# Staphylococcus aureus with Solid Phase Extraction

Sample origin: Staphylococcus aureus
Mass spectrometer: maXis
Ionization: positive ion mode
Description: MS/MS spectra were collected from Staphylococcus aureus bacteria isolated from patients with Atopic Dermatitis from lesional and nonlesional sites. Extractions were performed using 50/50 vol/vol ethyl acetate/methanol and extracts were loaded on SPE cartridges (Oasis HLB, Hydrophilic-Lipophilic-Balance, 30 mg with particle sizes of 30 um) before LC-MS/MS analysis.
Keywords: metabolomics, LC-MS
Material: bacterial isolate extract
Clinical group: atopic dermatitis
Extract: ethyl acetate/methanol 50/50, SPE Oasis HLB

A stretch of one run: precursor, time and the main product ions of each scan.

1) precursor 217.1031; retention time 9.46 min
strong (>30%): 217.1047
medium (5-30%): 135.1195 158.9815 159.9702 211.9760

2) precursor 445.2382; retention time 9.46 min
strong (>30%): 107.9660 242.9977 245.7984 279.1154 341.1895 347.2978 398.9944 399.2286 402.7274 405.9604 425.3014 443.2454
medium (5-30%): 269.9767 443.1581

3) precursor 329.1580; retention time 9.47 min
strong (>30%): 329.1573
medium (5-30%): 119.0056 141.0579 184.8849 208.1078 267.2265 271.1234 280.8814 281.9810 283.1271 299.9959 310.1318
weak (<5%): 270.2777

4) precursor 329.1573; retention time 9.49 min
strong (>30%): 329.1582
medium (5-30%): 97.0628 131.0847 153.0675 235.1355 243.8779 270.2791 271.1289 308.9294 327.0615 327.1335 327.2205
weak (<5%): 142.0853

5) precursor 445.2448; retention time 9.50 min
strong (>30%): 445.2393
medium (5-30%): 255.1252 287.0063 287.9778 291.9702 299.1413 345.1089 374.1564 399.2295 404.9778 406.2732 429.2538 443.3309

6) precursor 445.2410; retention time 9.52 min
strong (>30%): 445.2408
medium (5-30%): 127.1502 249.1567 252.1296 292.1475 295.1916 320.0316 348.1400 364.9743 367.2831 373.2013 385.2669 399.2425 443.3278

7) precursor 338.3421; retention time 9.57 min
strong (>30%): 338.3458
medium (5-30%): 93.0726 95.0879 114.0945 127.0522 179.0911 190.0227 197.0550 204.0110 209.1873 240.2363 319.2561 331.9888 336.3267

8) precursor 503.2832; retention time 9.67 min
strong (>30%): 458.2271 503.2815
medium (5-30%): 169.0629 215.1129 311.1469 357.1829 373.7284 411.2744 458.2867 464.1703 501.0629 501.3291

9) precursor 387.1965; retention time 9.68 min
strong (>30%): 387.1981
medium (5-30%): 219.0606 270.0385 283.1293 327.0595 328.9998 341.1976 385.2446

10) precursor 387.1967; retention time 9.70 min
strong (>30%): 387.1949
medium (5-30%): 221.1860 237.0969

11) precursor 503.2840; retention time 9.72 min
strong (>30%): 503.2778
medium (5-30%): 127.1472 265.1985 273.0580 335.1799 338.9654 339.0620 400.2765 427.1943 437.0105 437.0883 444.9790 457.2731 501.4998

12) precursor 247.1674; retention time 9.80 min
strong (>30%): 124.0846 247.1703
medium (5-30%): 148.0979 166.1132
weak (<5%): 206.1332

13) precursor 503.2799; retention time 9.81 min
strong (>30%): 184.8897 207.9062 233.1687 236.2554 261.1100 323.8061 381.2344 387.8330 469.7689 501.5116
medium (5-30%): 501.3142

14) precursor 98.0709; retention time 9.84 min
strong (>30%): 97.0717 98.0713

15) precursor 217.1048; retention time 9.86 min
strong (>30%): 217.1015
medium (5-30%): 80.9435 136.0805

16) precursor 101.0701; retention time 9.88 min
strong (>30%): 101.0716
medium (5-30%): 100.1116
weak (<5%): 101.3186

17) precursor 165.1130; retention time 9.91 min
strong (>30%): 165.1106
medium (5-30%): 81.0435 107.0588 110.0826 148.0809
weak (<5%): 108.0449 119.0839

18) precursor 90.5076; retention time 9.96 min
strong (>30%): 88.0229 89.0016

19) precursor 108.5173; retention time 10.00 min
strong (>30%): 87.0037 98.5131
medium (5-30%): 97.5144 97.9904 99.9479

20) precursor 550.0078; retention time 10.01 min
strong (>30%): 115.9581 133.9680 151.9801 184.9463 229.9209
medium (5-30%): 119.9550 129.9762 226.9149 320.8423 361.2067 423.9621 441.5083 523.9435 539.5180
